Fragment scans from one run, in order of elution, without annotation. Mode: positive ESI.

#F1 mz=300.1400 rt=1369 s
M/Z;rel_int
86.1172;5.1
110.0855;8.3
155.1518;15.7
163.1803;9.4
169.1096;8.3
170.0866;5.9
186.1628;15.4
208.0079;4.2
212.1653;27.7
228.2721;9.6
237.2598;14.8
239.2614;13.9
241.2764;12.4
243.1958;26.0
245.1809;13.9
254.2479;34.6
255.0874;9.3
258.0846;11.9
266.2377;20.4
282.0870;95.1
283.2812;100.0

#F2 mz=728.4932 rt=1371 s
M/Z;rel_int
565.4756;13.4
669.7671;18.1
670.6722;15.8
698.5021;41.1
699.4345;38.0
709.8124;35.3
710.5544;87.4
711.5661;100.0

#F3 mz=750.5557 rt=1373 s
M/Z;rel_int
495.2226;8.6
560.3806;8.0
592.5100;9.8
603.8221;8.3
607.3929;13.8
620.4808;9.9
629.5306;7.8
652.8380;8.7
660.5311;10.5
663.1552;56.0
665.2012;40.1
665.9537;12.3
669.7115;7.8
673.5305;11.3
686.4873;11.0
687.5003;33.2
689.9287;17.6
690.6228;52.9
692.5344;19.9
705.5854;15.0
709.3470;9.2
714.7839;43.9
715.6980;33.3
723.3743;14.8
730.7101;8.1
731.6984;32.8
732.6407;100.0
733.6299;56.7

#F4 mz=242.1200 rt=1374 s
M/Z;rel_int
98.0679;4.5
133.0254;5.7
158.1814;5.8
165.0754;9.0
169.1635;13.7
172.0834;4.9
182.0201;82.5
183.1294;14.1
184.2281;4.9
196.1031;6.9
199.0468;14.1
200.0542;11.1
206.1228;5.5
207.1059;9.7
224.0146;100.0
225.1708;35.4

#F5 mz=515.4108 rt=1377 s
M/Z;rel_int
142.9249;10.3
329.2016;100.0
347.1795;10.4

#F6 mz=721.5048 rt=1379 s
M/Z;rel_int
123.0413;56.7
130.8989;41.1
172.0642;41.7
173.0562;41.1
199.1118;43.8
281.8516;44.6
321.9166;45.0
357.1454;70.1
371.1639;100.0
432.7693;49.3
549.3073;69.9
562.1315;42.5
663.1453;47.8
667.4802;58.1
703.3948;61.8
712.6686;44.3

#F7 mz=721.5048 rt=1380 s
M/Z;rel_int
371.2975;7.5
373.1736;9.2
419.3008;8.1
493.2661;9.0
575.4625;7.6
589.1115;18.0
591.3311;13.4
605.5427;9.2
617.4493;8.7
619.3270;8.9
632.5003;9.8
633.5098;9.1
636.5443;30.4
647.4456;7.1
660.7028;20.1
661.5751;46.8
662.7759;11.2
663.5433;12.0
675.5280;11.1
678.6857;8.3
684.6422;9.6
685.6891;26.0
686.8035;26.6
687.5283;7.2
694.6299;15.3
702.5167;28.1
703.5546;100.0
704.5450;44.9

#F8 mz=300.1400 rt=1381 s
M/Z;rel_int
96.0735;5.4
97.0894;16.8
100.0516;10.1
106.1395;4.5
112.0903;28.5
114.1059;6.2
137.0682;6.8
139.0452;8.9
145.0273;7.0
152.0862;5.0
156.1953;6.6
158.9594;20.6
164.1081;5.0
176.9953;14.9
190.2035;5.0
220.9398;8.9
226.1023;5.1
240.1455;44.3
245.0808;10.0
245.9439;15.4
249.1609;14.2
255.2035;11.9
263.8518;16.6
282.1724;46.0
283.1424;100.0

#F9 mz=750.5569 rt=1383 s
M/Z;rel_int
341.0408;3.1
493.1159;4.7
494.3313;2.7
497.2125;2.7
545.2923;2.7
549.5139;3.3
613.6398;2.7
618.4384;2.8
661.5334;4.2
662.6116;5.3
663.4367;20.3
664.3875;6.9
665.4171;10.9
669.4626;5.4
676.6161;2.9
687.6247;3.3
689.4868;4.9
690.4583;20.7
691.4724;4.0
692.3274;12.8
704.3445;3.2
714.5732;9.5
715.5249;14.1
723.6550;5.4
731.7185;11.4
732.5693;26.6
733.4751;14.8
750.5480;100.0

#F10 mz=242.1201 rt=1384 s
M/Z;rel_int
81.0887;10.6
107.1067;6.7
126.0791;6.4
154.0819;9.6
169.1907;4.3
172.1744;5.6
180.0697;4.0
182.0218;100.0
183.1386;13.4
196.2299;8.9
199.1791;9.7
200.1473;9.9
200.9622;4.1
206.1378;18.9
210.1904;9.0
224.2549;45.4
225.1687;23.1

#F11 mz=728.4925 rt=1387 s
M/Z;rel_int
668.4846;0.5
669.6068;0.7
698.4113;1.3
699.5529;1.5
709.8257;1.3
710.6064;3.2
711.4995;3.2
728.4969;100.0

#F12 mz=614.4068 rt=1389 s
M/Z;rel_int
341.0470;8.3
355.1418;7.2
369.2293;9.5
415.1934;41.2
509.3803;11.0
529.0317;15.3
556.2640;7.9
579.2949;17.3
595.4481;8.4
596.3691;55.6
597.3062;100.0

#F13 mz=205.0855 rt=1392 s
M/Z;rel_int
104.0985;15.0
105.0635;6.6
121.0751;5.4
149.0342;100.0
163.9788;10.1
187.1389;5.1

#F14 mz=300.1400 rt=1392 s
M/Z;rel_int
99.0285;8.8
110.9935;11.5
129.1101;6.4
142.1895;7.2
155.0266;7.3
167.9889;6.1
170.1277;6.2
175.0868;11.7
176.1532;8.2
189.1368;6.9
194.0411;14.7
200.2403;4.7
226.2443;12.5
231.8405;9.8
237.2767;13.3
240.0846;13.0
241.1405;18.7
242.0473;15.9
253.1469;5.0
254.1005;10.1
258.2536;9.1
259.0259;8.8
264.2402;16.7
265.1225;8.3
270.0077;7.5
276.9830;4.8
282.1613;85.0
283.1412;100.0

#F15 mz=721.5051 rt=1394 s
M/Z;rel_int
111.1173;29.0
114.0161;26.8
209.0807;31.0
225.0978;27.0
256.8141;30.8
297.3481;33.2
357.1475;53.1
371.1620;100.0
385.1804;48.0
414.0050;28.7
479.4768;28.7
492.0152;36.4
549.3019;39.6
605.3702;44.7
613.4680;35.7

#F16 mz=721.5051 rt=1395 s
M/Z;rel_int
371.1895;9.5
391.2991;10.1
451.3080;9.7
489.3918;9.7
517.4819;11.5
561.3071;8.6
577.5344;9.3
591.1719;18.4
595.3359;15.4
607.4924;9.8
617.1890;13.7
633.3571;15.0
636.2416;23.8
637.0330;9.5
649.4363;9.1
659.5319;10.4
661.3763;100.0
663.4123;21.6
664.2033;9.0
668.6317;9.5
673.6691;8.8
678.5195;11.1
685.5290;27.5
686.5629;22.4
694.5468;11.3
702.5582;29.5
703.5992;81.2
704.5543;54.9

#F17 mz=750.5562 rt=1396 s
M/Z;rel_int
475.4862;9.5
599.3013;8.9
607.3463;18.5
620.5367;8.8
626.6091;12.4
632.2188;8.2
662.7764;20.3
663.5464;42.2
664.9489;52.7
687.4149;43.1
689.4839;14.3
690.4412;36.3
691.4786;22.0
692.3959;37.0
693.2858;10.3
703.3409;15.4
704.4034;10.2
709.5278;9.6
713.9484;14.1
714.7552;20.8
715.5910;46.9
716.4156;8.8
723.8231;12.9
730.3577;8.5
731.7780;45.2
732.6248;100.0
733.4955;32.3
741.8443;9.3

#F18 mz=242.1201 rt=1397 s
M/Z;rel_int
98.0705;4.3
122.0827;4.7
123.0955;4.5
123.9930;4.3
140.0032;5.6
142.0295;7.8
154.1129;4.9
165.0657;5.9
169.0614;20.8
178.0690;8.1
181.9041;100.0
183.1511;17.1
195.1833;7.6
196.1136;10.7
198.1168;4.6
200.7673;4.0
206.1022;16.0
224.0064;94.8
224.9954;32.9
227.1828;4.0

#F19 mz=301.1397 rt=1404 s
M/Z;rel_int
121.1263;10.0
130.8848;8.1
139.1236;9.6
147.1205;12.1
155.0700;10.1
157.0904;9.8
161.0623;12.3
165.1612;23.9
170.9902;46.8
176.1377;15.8
187.0658;10.8
188.9513;47.8
190.9090;15.4
199.1830;20.4
202.2344;46.7
206.9810;9.7
225.1172;35.9
227.1856;30.0
241.2199;63.9
242.1405;22.8
243.2123;25.6
245.0429;100.0
251.2733;36.9
255.1638;13.0
266.1050;12.0
268.7534;14.6
283.3323;97.8
284.2734;49.0

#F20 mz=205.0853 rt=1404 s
M/Z;rel_int
104.0431;10.2
105.1196;9.4
148.9712;100.0
163.8195;10.8
176.9689;5.8
187.1528;13.7

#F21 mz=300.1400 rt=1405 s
M/Z;rel_int
124.9487;11.4
164.0120;14.4
166.1895;8.3
186.0011;5.4
198.1873;4.9
215.1440;9.3
240.1150;43.0
242.0654;10.1
245.0133;9.3
254.0388;8.7
265.1617;53.7
282.2042;78.4
283.1418;100.0

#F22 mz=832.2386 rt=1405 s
M/Z;rel_int
147.0656;9.8
149.0448;34.6
207.0320;6.3
221.0844;48.6
225.0429;16.2
239.0950;13.7
266.9989;10.6
281.0511;47.5
285.0097;19.1
299.0616;33.7
326.9661;6.1
341.0177;24.1
344.9762;8.2
355.0699;100.0
359.0285;18.1
400.9844;12.3
415.0367;26.0
429.0889;7.2

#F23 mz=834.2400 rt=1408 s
M/Z;rel_int
147.0654;8.3
149.0446;35.8
221.0841;53.8
222.0845;11.3
223.0803;12.1
225.0425;17.0
239.0953;11.7
266.9974;7.9
281.0508;41.7
282.0508;17.7
283.0482;19.5
285.0095;10.7
299.0609;26.0
300.0611;10.2
301.0587;9.6
341.0172;14.1
342.0181;7.6
343.0151;11.1
355.0696;100.0
356.0696;50.3
357.0670;63.7
359.0272;10.7
360.0298;7.0
361.0266;9.0
415.0355;18.2
416.0377;10.7
417.0339;19.8
429.0852;10.3

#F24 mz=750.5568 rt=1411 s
M/Z;rel_int
339.3764;11.6
429.1378;9.1
466.2714;9.6
559.2620;9.5
592.3444;9.0
614.1624;13.7
630.3954;8.9
663.3900;60.8
664.7006;21.1
665.4111;20.1
686.7515;9.6
687.5986;27.4
689.4380;22.0
690.4125;53.5
691.4336;12.3
692.3890;32.8
693.2528;23.3
704.4808;9.8
705.4776;11.0
708.5536;10.0
709.5419;8.5
710.7252;9.0
715.3768;48.5
723.6149;10.3
731.7079;33.0
732.5916;100.0
733.5242;41.3
742.3510;22.6

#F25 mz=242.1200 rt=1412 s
M/Z;rel_int
98.1174;6.7
109.0905;6.0
140.0090;5.9
145.1797;5.6
146.0134;5.0
150.1414;6.1
164.1864;8.7
168.2085;5.4
169.1381;9.3
182.0484;100.0
182.9550;16.3
184.1773;9.1
196.1248;11.3
199.8795;18.3
204.8344;5.4
206.1277;8.2
210.1824;6.0
212.1906;4.0
213.0986;5.2
224.1383;95.7
225.1635;26.3

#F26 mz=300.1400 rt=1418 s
M/Z;rel_int
81.0666;12.7
84.0851;8.5
109.9634;47.9
125.0810;8.4
136.1071;47.5
136.9559;5.9
139.9401;10.2
166.1706;27.5
168.0003;24.5
180.1439;34.8
190.9767;61.7
192.1734;18.4
199.0542;19.3
202.2366;6.0
209.2176;29.8
212.1906;26.9
222.2790;14.2
226.1170;14.2
232.1908;39.1
236.0046;9.1
238.1798;13.5
238.9864;26.1
240.0559;22.1
243.2791;16.0
264.1190;33.9
265.0271;14.6
281.9971;100.0
283.1495;58.8

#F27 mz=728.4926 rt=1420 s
M/Z;rel_int
668.5699;12.2
669.7382;14.4
698.3611;30.0
699.5173;30.6
709.6857;28.7
710.4716;74.8
711.5031;100.0

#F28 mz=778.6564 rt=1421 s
M/Z;rel_int
731.6062;6.7
743.5491;100.0
760.5498;12.3
761.5560;22.2

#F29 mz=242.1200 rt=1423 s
M/Z;rel_int
122.9915;6.7
124.0730;9.1
137.0724;4.6
142.0486;5.2
151.0088;4.6
154.1629;11.4
158.9754;6.4
169.0542;36.8
178.1247;4.6
182.0650;100.0
182.9790;14.2
184.1061;9.6
196.2070;10.6
197.9208;5.4
199.1505;17.2
199.9931;12.5
205.1063;7.6
206.1317;17.3
214.1977;8.7
214.8141;4.4
223.9790;97.6
225.1198;35.0

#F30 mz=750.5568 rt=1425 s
M/Z;rel_int
518.3931;3.9
589.2961;3.9
614.4510;4.6
619.4149;3.4
646.3243;4.2
663.4123;14.5
664.7827;6.5
665.5718;11.8
668.5887;3.9
669.4619;8.3
672.2739;3.4
674.2726;3.5
687.2960;17.4
689.8458;15.8
690.5847;19.1
692.4727;9.1
704.5472;6.2
706.2864;3.4
709.4557;3.3
714.3542;11.2
715.5283;20.1
720.4447;5.4
723.6557;4.1
731.6103;15.2
732.5242;47.3
733.5698;13.8
741.3666;5.5
750.5455;100.0

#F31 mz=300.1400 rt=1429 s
M/Z;rel_int
111.1145;7.7
114.1171;6.5
145.0185;8.0
146.1426;7.9
155.0591;12.2
166.1723;10.2
170.9037;15.2
189.2317;18.3
202.0564;10.6
215.0530;4.9
222.0680;31.2
227.2654;13.4
235.1257;5.1
237.1800;12.2
238.8536;30.8
240.0375;35.7
241.1418;7.7
254.2035;10.5
258.2528;11.4
265.1630;12.1
282.2797;100.0
283.2517;79.2

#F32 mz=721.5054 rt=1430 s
M/Z;rel_int
94.1134;43.1
98.9004;38.9
99.0475;42.3
123.0412;85.7
137.0562;60.0
172.0234;42.7
181.0825;68.4
197.0782;84.2
206.1639;42.2
281.9353;52.5
304.0013;41.6
308.3120;44.1
357.1464;82.6
371.1636;89.8
372.1632;100.0
372.3582;55.4
419.4515;40.8
462.2462;44.8
465.5071;50.2
529.0024;45.3
605.3592;48.5
655.9757;50.0
667.4781;80.2

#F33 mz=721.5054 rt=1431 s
M/Z;rel_int
283.1971;8.4
353.1361;7.1
403.3602;7.8
459.2960;7.5
464.9443;8.4
559.4427;8.1
585.1485;14.2
591.3614;9.6
603.4631;7.2
607.5336;7.0
633.5341;11.4
635.7067;8.9
636.3267;21.2
636.9995;8.4
647.3182;18.5
660.6783;18.5
661.4674;51.0
663.4589;14.4
665.3182;7.8
675.5320;8.9
684.8251;8.3
685.5669;21.9
686.5721;13.9
689.3029;9.1
694.5970;12.7
702.6013;32.9
703.5496;100.0
704.4909;33.3

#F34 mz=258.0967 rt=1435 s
M/Z;rel_int
128.0575;8.2
144.1659;5.2
155.8653;5.5
167.9467;9.9
169.0313;4.3
173.0200;5.0
184.1450;7.8
198.1295;17.9
199.2406;15.9
201.1934;4.8
212.0893;6.5
213.0139;16.4
239.1312;7.7
240.2412;100.0
241.1975;83.0
242.0424;6.4

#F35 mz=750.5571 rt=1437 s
M/Z;rel_int
416.3275;7.8
465.3571;8.2
577.3293;10.7
607.6461;8.3
614.3280;18.4
618.5170;18.5
662.5867;8.0
663.5948;40.4
664.8716;10.0
665.6166;32.0
674.9075;8.4
686.9197;15.3
687.5977;25.8
688.9763;8.0
689.7746;15.3
690.4902;34.2
691.6525;31.7
692.5558;35.0
697.4599;8.6
704.4803;16.0
708.3221;8.9
709.5621;9.8
714.6845;12.5
715.6152;61.6
723.5761;11.8
731.4565;21.8
732.6819;100.0
733.6866;57.5

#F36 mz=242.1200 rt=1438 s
M/Z;rel_int
96.9650;4.4
98.0508;7.8
140.1570;11.5
156.1749;4.8
163.1306;4.1
168.1485;5.0
169.0681;4.5
181.0292;6.8
182.0249;100.0
182.9527;11.7
184.1598;11.7
187.1824;4.7
196.1701;9.2
200.2217;22.4
207.1450;4.2
223.1356;14.2
224.2716;85.4
225.1990;40.9

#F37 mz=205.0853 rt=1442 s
M/Z;rel_int
104.0723;14.6
135.1201;6.1
149.0157;100.0
163.0955;4.4
163.9381;16.0

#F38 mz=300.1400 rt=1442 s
M/Z;rel_int
101.0528;17.8
108.0495;10.0
114.0778;7.3
123.0729;7.6
130.0636;10.5
183.9906;12.6
190.0688;10.3
194.2337;6.8
195.2097;8.3
196.2509;9.9
205.1499;25.5
216.1852;7.8
236.1459;7.8
236.8125;14.5
240.2057;7.2
241.1078;36.0
242.1024;21.2
246.1232;7.7
252.8828;6.3
254.1241;10.6
255.0086;7.1
256.0612;27.8
258.2147;18.0
259.9963;6.6
264.0694;18.9
272.2821;8.4
282.1247;100.0
283.1208;48.5

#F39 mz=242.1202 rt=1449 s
M/Z;rel_int
98.0318;5.1
121.1384;5.6
142.1196;15.3
168.1845;4.1
169.2205;13.5
171.1736;4.3
181.9920;100.0
183.0357;21.0
184.1568;8.9
185.0308;4.2
195.9797;4.9
197.1876;5.1
200.0045;27.6
205.2596;9.2
223.1745;7.3
224.1099;86.5
225.1150;35.9

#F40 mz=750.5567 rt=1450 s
M/Z;rel_int
341.0230;6.7
553.0610;5.9
607.3339;6.6
619.8273;9.3
629.5702;6.5
630.5698;6.1
647.7142;6.3
663.3723;45.0
664.8894;16.9
665.6882;12.0
672.6319;12.2
687.2850;28.6
689.7457;10.1
690.6454;46.6
691.7091;16.4
692.5648;21.0
693.2051;5.9
706.3011;8.4
709.3337;13.0
714.3186;15.3
715.4572;43.8
718.2874;9.9
722.4764;7.1
723.4498;7.4
731.3923;20.9
732.4874;100.0
733.5223;48.3
741.7936;12.3

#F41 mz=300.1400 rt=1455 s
M/Z;rel_int
94.9495;4.2
96.9783;5.1
136.9592;15.7
152.1659;5.4
155.0539;7.1
167.9858;11.8
179.1212;11.8
202.2171;17.7
206.0336;6.0
223.2474;12.3
240.0960;14.0
242.1285;4.5
247.1058;7.7
254.2601;6.7
259.0732;4.8
265.1687;26.0
272.2757;6.9
282.2088;52.1
283.1892;100.0
285.1938;7.6

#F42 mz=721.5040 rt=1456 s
M/Z;rel_int
104.0205;27.6
123.0418;78.8
156.0998;23.4
195.1000;46.8
233.8000;23.0
300.2856;33.1
310.1790;26.4
325.1613;42.1
329.1504;27.1
329.9360;30.6
366.1026;33.8
371.1613;100.0
372.1636;47.0
495.2961;25.4
519.0280;36.5
567.9626;31.6
599.8805;29.8
605.3755;44.4
667.4808;42.6

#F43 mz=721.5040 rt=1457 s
M/Z;rel_int
387.2357;8.1
466.9710;8.1
517.2458;9.7
519.2931;8.2
559.5248;8.5
591.2563;16.6
595.2050;10.0
632.7465;7.9
633.3923;14.2
636.1788;35.0
639.2025;7.7
645.1776;9.3
647.3737;15.1
661.3021;86.0
662.8929;23.6
663.7442;8.4
665.0740;14.3
673.4713;8.4
675.4227;9.5
683.0433;8.1
685.2759;37.9
686.5532;15.5
689.4675;9.6
694.4548;8.3
702.4916;37.9
703.4713;100.0
704.4091;58.1
710.2079;8.7

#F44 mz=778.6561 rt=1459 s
M/Z;rel_int
731.6287;5.8
743.5317;100.0
760.6200;11.8
761.5784;20.0

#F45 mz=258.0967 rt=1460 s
M/Z;rel_int
106.0462;4.4
185.1095;4.0
187.8851;6.0
197.1752;9.2
198.1306;14.4
199.1086;6.8
212.9886;14.5
217.1746;4.1
223.2521;9.3
240.1348;68.2
241.1016;100.0

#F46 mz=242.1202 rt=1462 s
M/Z;rel_int
98.1085;4.1
106.0909;4.2
109.9694;4.5
123.0560;5.3
138.9763;5.0
140.1088;5.8
142.1207;9.9
143.1556;4.8
156.1023;6.0
165.0830;5.9
167.0514;5.1
169.0658;16.9
181.0369;20.4
181.9703;100.0
183.0374;24.4
184.0572;15.7
196.2148;11.6
198.0178;4.2
199.9668;17.0
205.1755;4.3
206.1134;10.1
207.0483;5.6
213.9731;9.4
223.1656;6.1
225.1616;31.5

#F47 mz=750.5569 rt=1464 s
M/Z;rel_int
540.4338;3.1
547.4758;2.6
582.1730;3.4
613.4420;3.4
614.3704;2.7
617.4592;2.9
629.2390;2.5
663.4535;8.0
665.0635;7.2
676.5535;3.8
678.9111;2.7
687.5635;10.4
689.4175;3.1
690.4870;16.4
691.6074;10.5
692.4371;11.3
693.2626;2.6
699.5580;3.0
704.4257;5.3
705.8703;2.6
711.8660;3.0
714.7230;6.5
715.6300;18.0
731.8237;8.4
732.5981;32.8
733.5156;17.9
742.1602;3.5
750.5590;100.0

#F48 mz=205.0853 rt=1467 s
M/Z;rel_int
104.1307;19.5
104.9913;10.5
149.0164;100.0
163.9979;11.0
177.1228;4.5
187.1637;7.6

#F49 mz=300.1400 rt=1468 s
M/Z;rel_int
59.0432;7.5
96.0556;5.6
98.8531;4.8
113.0283;17.9
125.0294;6.2
127.0135;4.7
136.1225;10.4
140.0231;11.6
167.9758;15.5
187.0722;7.8
195.1933;7.2
197.1131;28.7
198.9464;5.8
212.2558;14.0
216.7743;6.8
223.0330;7.2
237.1307;16.5
240.2303;19.2
244.3079;5.2
245.2415;28.6
254.2209;13.6
264.2603;7.7
265.2428;5.2
266.1191;5.7
271.7632;10.3
282.1391;56.0
283.2178;100.0

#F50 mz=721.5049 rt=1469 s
M/Z;rel_int
107.9662;39.1
123.0414;72.9
137.0566;41.5
141.1620;35.0
158.0767;35.1
158.9324;35.9
181.0836;74.6
197.0794;53.6
211.0963;50.7
255.1215;40.8
298.2910;31.9
307.7542;36.9
357.1462;63.0
371.1639;100.0
372.1635;53.1
373.1625;51.8
385.1790;42.5
395.6558;40.6
475.7685;36.5
502.2187;31.0
514.2657;34.8
549.3182;77.4
594.3793;46.4
661.4454;54.4

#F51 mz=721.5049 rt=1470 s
M/Z;rel_int
351.0983;11.4
371.1833;16.7
401.2978;10.5
489.4014;10.1
531.3713;17.1
533.4137;10.9
561.4386;14.3
587.2462;10.5
589.3110;12.4
591.3386;14.9
594.2299;20.5
595.3112;26.2
633.4858;15.7
636.3114;39.8
646.4801;10.6
647.5098;12.5
658.1522;13.4
661.4014;98.1
663.3741;23.5
665.3992;13.1
673.8668;11.2
685.5318;49.7
686.6094;26.1
694.6910;17.4
702.5688;43.2
703.5402;100.0
704.6168;68.7
712.4645;20.6

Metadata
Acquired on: LTQ Velos ETD
Run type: blank
Method: LC-MS/MS lipidomics, positive mode
Study: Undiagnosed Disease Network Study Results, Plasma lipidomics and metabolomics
